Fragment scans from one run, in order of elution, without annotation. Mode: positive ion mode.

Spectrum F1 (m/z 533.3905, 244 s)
250.1637,10.8; 388.2755,50.9; 389.2784,13.7; 412.2553,23.4; 414.2561,9.7; 420.3034,44.5; 421.3062,12.7; 450.2332,9.1; 501.3641,11.2; 533.3904,100.0

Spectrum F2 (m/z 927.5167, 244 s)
438.2696,100.0; 439.2745,20.2; 440.2684,31.6; 441.2695,7.0; 474.2505,14.5; 476.2460,12.1; 478.3130,9.4; 514.2904,11.8; 695.3995,23.3; 696.3951,11.5

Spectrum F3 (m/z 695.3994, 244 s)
265.1276,1.5; 279.1445,4.5; 280.1469,0.7; 439.2251,16.9; 440.2290,4.1; 441.2313,0.9; 521.3062,2.3; 522.3093,0.6; 693.3772,0.9; 695.3992,100.0

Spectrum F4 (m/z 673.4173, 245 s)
99.0145,25.8; 111.0163,39.6; 115.0483,31.7; 137.1082,24.8; 143.0465,100.0; 161.1109,25.2; 207.1200,27.6; 221.1369,31.2; 225.1323,37.3; 257.1609,25.3

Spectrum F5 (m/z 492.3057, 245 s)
146.0576,100.0; 162.0909,39.0; 198.0940,67.6; 362.2977,83.0; 378.2930,89.3; 390.2928,30.2; 398.2758,59.6; 406.2895,29.6; 414.2714,33.0; 426.2711,25.3

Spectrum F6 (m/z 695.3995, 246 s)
265.1284,1.4; 279.1447,4.5; 280.1475,0.7; 439.2258,15.3; 440.2296,3.7; 441.2326,0.5; 521.3078,2.1; 522.3099,0.7; 695.3995,100.0

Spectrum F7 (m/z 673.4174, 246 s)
99.0148,26.8; 111.0165,37.6; 115.0482,34.6; 137.1080,24.6; 143.0466,100.0; 161.1107,26.5; 207.1203,30.8; 221.1371,29.9; 225.1321,35.8; 257.1606,21.3

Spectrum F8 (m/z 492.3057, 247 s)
120.0756,35.8; 146.0577,90.6; 198.0945,52.1; 362.2975,82.9; 378.2927,80.9; 390.2934,32.8; 420.2195,100.0; 421.2220,64.2; 422.2171,66.6; 434.2360,32.7

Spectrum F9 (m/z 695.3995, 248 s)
265.1276,1.4; 279.1446,4.7; 280.1488,0.8; 439.2259,17.2; 440.2289,4.1; 441.2317,0.7; 521.3067,2.4; 522.3113,0.7; 695.3995,100.0

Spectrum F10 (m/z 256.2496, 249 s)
74.0266,1.8; 88.0446,10.3; 100.0464,1.2; 102.0623,10.9; 116.0799,3.3; 130.0969,2.7; 144.1146,1.5; 158.1311,1.8; 172.1482,1.8; 256.2496,100.0

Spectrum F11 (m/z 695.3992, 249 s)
265.1270,1.0; 279.1442,3.8; 280.1483,0.6; 439.2257,13.9; 440.2292,3.3; 441.2323,0.7; 521.3066,1.9; 522.3094,0.6; 695.3990,100.0

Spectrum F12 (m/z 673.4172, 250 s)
99.0148,23.7; 111.0162,42.2; 115.0482,33.2; 137.1080,24.1; 143.0465,100.0; 161.1107,26.6; 207.1204,30.7; 221.1374,26.7; 225.1319,37.1; 257.1605,23.4

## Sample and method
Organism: Moorena bouillonii
MS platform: impact HD
Study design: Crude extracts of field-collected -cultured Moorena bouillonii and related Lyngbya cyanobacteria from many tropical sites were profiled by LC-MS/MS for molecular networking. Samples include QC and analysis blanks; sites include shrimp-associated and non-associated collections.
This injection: setting: Paracel Islands; extract: dichloromethane-methanol (2:1); material: cyanobacterial biomass; latitude and longitude as deposited: 16.85 N, 112.35 E; shrimp association: shrimp
Data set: Moorena bouillonii extracts
Tags: Cyanobacterium, Moorena bouillonii
